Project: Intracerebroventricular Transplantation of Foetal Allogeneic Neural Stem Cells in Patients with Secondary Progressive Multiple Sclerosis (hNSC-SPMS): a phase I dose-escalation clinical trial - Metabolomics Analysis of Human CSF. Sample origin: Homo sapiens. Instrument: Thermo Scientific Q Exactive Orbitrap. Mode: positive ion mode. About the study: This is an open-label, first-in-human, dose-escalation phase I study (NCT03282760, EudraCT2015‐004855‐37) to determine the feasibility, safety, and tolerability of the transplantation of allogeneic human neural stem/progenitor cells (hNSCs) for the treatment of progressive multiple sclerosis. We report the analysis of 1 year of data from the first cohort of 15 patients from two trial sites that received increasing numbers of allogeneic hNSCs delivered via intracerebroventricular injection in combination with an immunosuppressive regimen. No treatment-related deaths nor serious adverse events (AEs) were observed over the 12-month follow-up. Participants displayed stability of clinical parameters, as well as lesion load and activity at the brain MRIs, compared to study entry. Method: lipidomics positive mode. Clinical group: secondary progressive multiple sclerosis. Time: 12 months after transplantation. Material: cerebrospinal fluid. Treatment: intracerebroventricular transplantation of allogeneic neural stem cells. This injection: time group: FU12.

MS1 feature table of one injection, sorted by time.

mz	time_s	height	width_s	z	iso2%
329.1268	6	1.0e4	5	-	-
160.1332	12	1.1e5	6	-	-
318.8607	13	2.6e5	10	-	-
470.6893	13	2.4e5	7	-	-
472.6862	13	2.0e5	7	-	-
460.8197	13	2.0e5	11	-	-
484.8641	13	1.8e5	10	-	-
240.8518	13	1.6e5	10	-	-
584.7495	14	2.2e5	9	-	-
380.8132	14	2.0e5	9	-	-
410.7333	14	1.9e5	7	-	-
458.8224	14	1.7e5	9	-	-
420.7434	14	1.6e5	10	-	-
298.8102	14	1.6e5	7	-	-
450.6645	15	1.8e5	7	-	-
212.8389	15	1.6e5	7	-	-
450.8372	16	2.7e5	7	-	-
792.6227	16	2.6e5	6	-	-
770.5741	16	2.6e5	7	-	-
332.9230	16	2.5e5	9	-	-
426.7929	16	2.3e5	7	-	-
508.7962	16	2.3e5	7	-	-
688.5726	16	2.3e5	7	-	-
690.5699	16	2.3e5	7	-	-
434.8035	16	2.3e5	7	-	-
704.7444	16	2.2e5	6	-	-
852.5792	16	2.1e5	6	-	-
900.6674	16	2.1e5	6	-	-
714.6144	16	2.1e5	7	-	-
448.8401	16	2.0e5	7	-	-
412.7562	16	2.0e5	7	-	-
568.6611	16	1.9e5	7	-	-
376.8450	16	1.6e5	6	-	-
390.8815	16	1.6e5	7	-	-
214.8360	16	1.5e5	7	-	-
588.8278	16	1.4e5	9	-	-
173.0421	18	2.6e5	11	-	-
556.8851	18	2.6e5	9	-	-
498.9262	18	2.4e5	11	-	-
506.8252	18	2.3e5	11	-	-
646.7857	18	2.3e5	7	-	-
970.8031	18	2.2e5	7	-	-
862.7592	18	2.2e5	7	-	-
578.9323	18	2.2e5	9	-	-
886.8038	18	2.1e5	7	-	-
890.7979	18	2.1e5	7	-	-
922.7147	18	2.1e5	7	-	-
306.9065	18	2.0e5	7	-	-
924.7120	18	2.0e5	7	-	-
518.8041	18	2.0e5	9	-	-
554.8880	18	2.0e5	7	-	-
356.9675	18	1.9e5	9	-	-
600.8069	18	1.8e5	9	-	-
378.8420	18	1.7e5	7	-	-
948.7559	18	1.6e5	6	-	-
217.0061	18	1.5e5	14	-	-
832.8393	19	2.7e5	6	-	-
606.7966	19	2.6e5	11	-	-
400.8895	19	2.5e5	11	-	-
690.7979	19	2.5e5	10	-	-
210.0502	19	2.5e5	11	-	-
152.0221	19	2.5e5	7	-	-
386.8293	19	2.4e5	12	-	-
910.8478	19	2.4e5	9	-	-
207.0144	19	2.4e5	12	-	-
666.7530	19	2.3e5	9	-	-
176.0659	19	2.2e5	11	-	-
602.9765	19	2.2e5	10	-	-
320.8577	19	2.2e5	11	-	-
774.8802	19	2.1e5	9	-	-
402.8866	19	2.1e5	10	-	-
542.8485	19	2.1e5	10	-	-
413.0051	19	2.0e5	10	-	-
482.9132	19	1.9e5	10	-	-
329.0192	19	1.9e5	7	-	-
540.8514	19	1.8e5	9	-	-
482.8671	19	1.6e5	10	-	-
622.8530	19	1.5e5	9	-	-
528.7886	19	1.4e5	12	-	-
165.0135	19	1.4e5	15	-	-
934.8920	20	2.7e5	9	-	-
634.9185	20	2.2e5	10	-	-
426.9308	20	2.2e5	5	-	-
506.9119	20	1.7e5	10	-	-
530.9566	20	1.7e5	5	-	-
495.0081	20	1.6e5	11	-	-
231.6641	21	2.7e5	7	-	-
450.9493	21	2.7e5	6	-	-
876.8508	21	2.5e5	5	-	-
762.9316	21	2.4e5	5	-	-
228.0216	21	2.3e5	10	-	-
612.9009	21	2.0e5	5	-	-
698.9939	21	1.9e5	4	-	-
452.9859	21	1.9e5	6	-	-
554.9998	21	1.9e5	6	-	-
342.9309	21	1.8e5	4	-	-
149.0185	21	1.7e5	15	-	-
844.9361	21	1.6e5	5	-	-
270.9806	21	1.4e5	6	-	-
702.8912	23	2.6e5	4	-	-
472.9396	23	2.5e5	5	-	-
948.9833	23	2.4e5	7	-	-
395.0276	23	2.3e5	6	-	-
390.9365	23	2.3e5	5	-	-
441.2243	23	2.3e5	10	-	-
418.9887	23	2.2e5	6	-	-
322.9703	23	2.2e5	6	-	-
530.8982	23	2.2e5	5	-	-
286.8598	23	2.1e5	6	-	-
582.9947	23	2.1e5	6	-	-
366.8663	23	1.9e5	5	-	-
784.8953	23	1.9e5	5	-	-
530.8730	23	1.9e5	5	-	-
664.9977	23	1.8e5	7	-	-
250.1775	23	1.8e5	18	-	-
184.9773	23	1.8e5	6	-	-
636.9450	23	1.7e5	7	-	-
399.1777	23	1.7e5	10	-	-
887.0449	23	1.5e5	5	-	-
660.9638	23	1.2e5	6	-	-
218.9173	23	1.1e5	6	-	-
726.9354	24	2.2e5	6	-	-
341.0336	24	1.6e5	5	-	-
808.9385	24	1.5e5	6	-	-
287.0170	24	1.4e5	6	-	-
234.9174	24	1.4e5	4	-	-
304.9621	24	1.2e5	6	-	-
562.1291	24	1.1e5	9	-	-
415.0519	24	1.1e5	6	-	-
575.1048	25	2.7e5	23	1	39
423.2135	25	1.4e5	6	-	-
352.9681	25	1.3e5	6	-	-
649.1235	25	1.2e5	11	-	-
397.1408	25	8.0e4	6	-	-
483.2713	25	7.5e4	5	-	-
503.0839	26	8.7e4	10	-	-
236.9980	26	7.5e4	6	-	-
379.1305	26	7.0e4	8	-	-
363.1563	26	4.8e4	15	-	-
206.0273	28	1.3e5	46	-	-
598.9770	28	8.3e4	17	-	-
680.9794	28	6.1e4	14	-	-
147.1127	28	6.0e4	15	-	-
261.1307	28	3.7e4	28	-	-
295.1173	29	1.8e5	5	-	-
397.2008	29	1.7e5	5	-	-
135.0803	29	1.2e5	5	-	-
529.2908	29	7.2e4	6	-	-
180.9783	29	7.0e4	60	-	-
363.9548	29	6.9e4	42	-	-
507.0941	29	4.4e4	18	-	-
228.9835	29	3.5e4	9	-	-
657.0182	30	1.8e5	16	1	-
461.2723	30	1.6e5	8	-	-
739.0208	30	1.3e5	14	1	-
672.9954	30	1.0e5	13	-	-
821.0235	30	7.1e4	10	-	-
488.3002	30	6.4e4	6	-	-
754.9976	30	6.1e4	11	-	-
427.0675	30	5.5e4	17	-	-
304.0079	30	4.3e4	33	-	-
532.9510	30	4.0e4	15	-	-
837.0009	30	3.1e4	9	-	-
778.9595	30	2.9e4	9	-	-
508.9901	31	2.2e5	23	1	-
516.9739	31	6.4e4	20	-	-
288.0298	31	5.8e4	14	-	-
614.9538	31	4.2e4	17	-	-
696.9568	31	3.8e4	6	-	-
426.9869	33	2.1e5	30	-	-
590.9927	33	1.5e5	18	-	-
353.0695	33	1.2e5	8	-	-
183.0115	33	5.8e4	42	-	-
617.0047	33	4.5e4	14	-	-
535.0012	34	5.8e4	18	-	-
228.2685	34	4.6e4	8	-	-
273.1672	34	3.4e4	64	-	-
368.9992	34	2.4e4	10	-	-
201.0630	34	2.4e4	13	-	-
217.1045	35	1.2e5	72	-	-
222.0050	37	9.4e4	47	-	-
361.0358	37	7.5e4	9	-	-
241.0359	37	6.8e4	46	-	-
198.9889	37	5.2e4	42	-	-
505.1982	37	4.1e4	12	-	-
451.0020	37	3.1e4	27	-	-
260.0802	37	2.1e4	9	-	-
429.0467	38	2.7e5	6	1	23
355.0280	38	1.5e5	9	-	-
360.9581	38	5.3e4	32	-	-
415.1514	38	4.8e4	9	-	-
457.1983	38	4.1e4	12	-	-
435.0550	38	4.1e4	8	-	-
199.0753	38	1.9e4	10	-	-
288.9919	39	1.4e5	31	1	-
370.9952	39	5.8e4	29	-	-
434.9713	39	3.8e4	28	-	-
417.1240	39	2.2e4	5	-	-
345.0464	40	1.2e5	9	-	-
279.0299	40	1.1e5	8	-	-
339.0425	40	7.8e4	9	-	-
331.1879	40	5.7e4	8	-	-
286.0371	40	5.4e4	8	-	-
326.0644	40	5.0e4	6	-	-
345.0588	40	5.0e4	6	-	-
301.0117	40	4.8e4	8	-	-
287.0345	40	4.6e4	6	-	-
367.0285	40	4.5e4	5	-	-
361.0239	40	4.1e4	9	-	-
347.0441	40	3.2e4	6	-	-
487.2793	40	2.9e4	6	-	-
225.0717	40	2.1e4	9	-	-
309.2057	42	1.9e5	6	1	-
362.9568	42	4.4e4	37	-	-
281.9517	43	5.0e4	44	-	-
169.1334	43	2.0e4	12	-	-
283.2626	43	2.0e4	8	-	-
206.1750	44	3.0e4	40	-	-
762.1781	44	2.8e4	8	-	-
188.1756	44	2.4e4	9	-	-
595.0095	44	2.2e4	17	-	-
208.1332	44	2.1e4	24	-	-
284.1208	46	2.6e5	8	-	-
266.0691	46	2.6e5	6	-	-
228.0210	46	2.5e5	6	-	-
285.1173	46	2.3e5	9	-	-
271.0480	46	2.2e5	8	-	-
329.1262	46	2.1e5	9	-	-
338.1083	46	2.0e5	8	1	-
331.1054	46	2.0e5	8	-	-
249.0572	46	1.8e5	6	-	-
397.0829	46	1.8e5	6	1	-
229.0188	46	1.8e5	6	-	-
334.1158	46	1.7e5	6	-	-
251.0367	46	1.5e5	6	-	-
265.0892	46	1.3e5	9	-	-
137.7193	46	1.3e5	6	-	-
252.0348	46	1.2e5	5	-	-
266.0867	46	1.2e5	6	-	-
375.0301	46	1.2e5	5	-	-
230.0003	46	1.1e5	6	-	-
359.1187	46	1.0e5	8	-	-
230.9806	46	1.0e5	6	-	-
209.0114	46	9.8e4	6	-	-
230.9980	46	8.7e4	6	-	-
302.0574	46	8.6e4	6	-	-
419.0646	46	8.2e4	6	-	-
287.0967	46	7.8e4	9	-	-
288.0783	46	7.4e4	6	-	-
253.0160	46	7.4e4	6	-	-
419.0778	46	7.2e4	4	-	-
210.9906	46	6.8e4	6	-	-
253.9962	46	6.3e4	6	-	-
254.0139	46	6.2e4	8	-	-
270.0677	46	5.6e4	6	-	-
192.9792	46	5.4e4	5	-	-
208.0312	46	5.1e4	10	-	-
357.1390	46	5.0e4	6	-	-
284.0292	46	4.9e4	9	-	-
191.0000	46	4.7e4	6	-	-
308.1165	46	4.6e4	5	-	-
271.0650	46	4.4e4	5	-	-
209.0287	46	4.4e4	5	-	-
179.8772	46	4.3e4	6	-	-
289.0756	46	4.3e4	8	-	-
291.1942	46	3.5e4	6	-	-
185.0590	46	2.0e4	23	-	-
286.0989	47	1.0e5	9	-	-
318.0888	47	6.1e4	8	-	-
268.0885	47	4.9e4	8	-	-
241.0493	47	2.5e4	27	-	-
157.0972	47	2.3e4	32	-	-
397.2007	48	2.7e5	6	1	-
846.4406	48	2.2e5	5	1	-
519.1965	48	2.0e5	6	-	-
295.1173	48	1.9e5	8	-	-
135.0803	48	1.5e5	9	-	-
488.3000	48	1.3e5	8	1	-
516.3320	48	1.2e5	6	1	-
504.2956	48	1.1e5	9	1	-
490.2798	48	1.0e5	8	-	-
529.2909	48	8.3e4	10	1	-
133.0649	48	4.2e4	6	-	-
515.2748	48	3.4e4	6	-	-
297.2424	48	2.8e4	27	-	-
508.1888	48	2.4e4	22	-	-
147.0652	48	2.2e4	5	-	-
455.2532	49	9.2e4	5	-	-
206.0774	49	8.2e4	42	-	-
486.9953	49	5.3e4	36	-	-
521.1836	49	3.3e4	35	-	-
670.2430	49	2.7e4	26	-	-
220.9710	49	2.6e4	35	-	-
156.1019	49	2.6e4	37	-	-
148.1332	49	2.5e4	22	-	-
209.1283	49	2.2e4	21	-	-
204.1593	49	1.9e4	8	-	-
142.0349	51	1.7e5	64	-	-
222.0551	51	6.5e4	62	-	-
553.0212	51	2.8e4	30	-	-
185.1284	51	2.6e4	35	-	-
230.1750	51	2.3e4	22	-	-
404.9929	52	6.3e4	51	-	-
471.0182	52	4.5e4	39	-	-
199.0389	52	4.4e4	58	-	-
513.0064	52	4.1e4	31	-	-
241.2160	52	3.0e4	37	-	-
569.1923	52	2.7e4	35	-	-
153.1022	52	2.5e4	37	-	-
391.0123	52	2.4e4	21	-	-
155.1178	52	2.3e4	36	-	-
183.0615	53	1.2e5	62	-	-
431.0038	53	5.7e4	35	-	-
166.0544	53	4.5e4	60	-	-
203.0932	53	3.5e4	32	-	-
249.1847	53	2.9e4	5	-	-
390.0170	53	2.8e4	28	-	-
144.1019	53	2.0e4	18	-	-
172.0968	53	1.8e4	14	-	-
227.1058	54	8.8e4	67	-	-
226.1090	54	5.6e4	59	-	-
353.0694	54	5.3e4	12	-	-
350.0017	54	2.3e4	21	-	-
582.2068	54	2.3e4	17	-	-
225.0718	56	2.6e4	18	-	-
169.1335	56	2.2e4	17	-	-
179.0763	57	4.6e4	36	-	-
415.1499	57	2.3e4	9	-	-
486.0949	58	7.0e4	7	-	-
228.2686	58	6.6e4	9	-	-
301.1407	58	4.9e4	18	-	-
202.0560	58	4.4e4	39	-	-
160.0454	58	4.2e4	39	-	-
242.1236	58	2.0e4	17	-	-
442.2281	58	1.9e4	12	-	-
204.0901	60	4.3e4	40	-	-
427.0885	60	3.0e4	9	-	-
348.0390	60	2.7e4	26	-	-
505.1984	60	2.6e4	17	-	-
188.1758	60	1.7e4	13	-	-
183.0978	61	3.7e4	42	-	-
187.1440	61	3.1e4	41	-	-
139.0179	61	2.0e4	14	-	-
439.1872	61	2.0e4	12	-	-
505.0862	61	1.9e4	8	-	-
487.1882	61	1.7e4	13	-	-
413.0730	62	2.7e5	12	1	18
158.0124	62	1.1e5	60	-	-
429.0471	62	9.0e4	12	1	-
243.1189	62	3.2e4	37	-	-
201.0971	62	2.3e4	16	-	-
307.0124	62	2.0e4	17	-	-
218.0329	62	1.7e4	18	-	-
420.9699	64	2.0e4	14	-	-
338.9675	64	1.7e4	10	-	-
487.0919	65	1.6e5	8	1	25
297.2036	65	7.5e4	5	-	-
431.0861	65	3.6e4	12	-	-
379.1305	65	3.3e4	16	-	-
487.2802	65	3.2e4	13	-	-
489.1460	65	2.0e4	5	-	-
364.0163	65	2.0e4	18	-	-
309.2059	66	2.5e5	6	1	-
503.0656	66	8.5e4	7	1	30
389.0153	66	8.5e4	35	-	-
349.0005	66	6.3e4	37	-	-
385.1195	66	6.3e4	7	-	-
465.1101	66	5.1e4	7	-	-
448.0996	66	4.0e4	7	-	-
331.1881	66	3.8e4	8	-	-
407.1013	66	3.4e4	5	-	-
201.0628	66	3.2e4	19	-	-
371.3156	66	2.5e4	37	-	-
347.0046	66	2.2e4	17	-	-
187.0828	66	1.8e4	16	-	-
202.1287	68	4.9e4	42	-	-
479.3197	68	4.2e4	14	-	-
221.1174	68	3.7e4	8	-	-
286.0785	68	3.1e4	19	-	-
262.1496	68	2.8e4	31	-	-
461.2894	68	2.5e4	22	-	-
467.2618	68	2.5e4	13	-	-
305.1093	68	2.3e4	13	-	-
471.2142	68	2.2e4	13	-	-
274.2739	69	3.2e4	19	-	-
265.1681	69	2.7e4	17	-	-
209.0810	69	2.3e4	17	-	-
282.0135	69	2.3e4	23	-	-
347.1211	69	2.1e4	17	-	-
334.1158	70	2.3e5	9	-	-
359.0562	70	1.6e5	13	-	-
419.0648	70	8.7e4	9	-	-
137.7192	70	8.4e4	8	-	-
327.2528	70	6.9e4	26	-	-
435.0424	70	3.8e4	5	-	-
286.0997	71	2.4e5	9	-	-
289.0758	71	1.4e5	9	-	-
308.1164	71	1.2e5	6	-	-
272.0474	71	1.1e5	5	-	-
271.0653	71	1.1e5	9	-	-
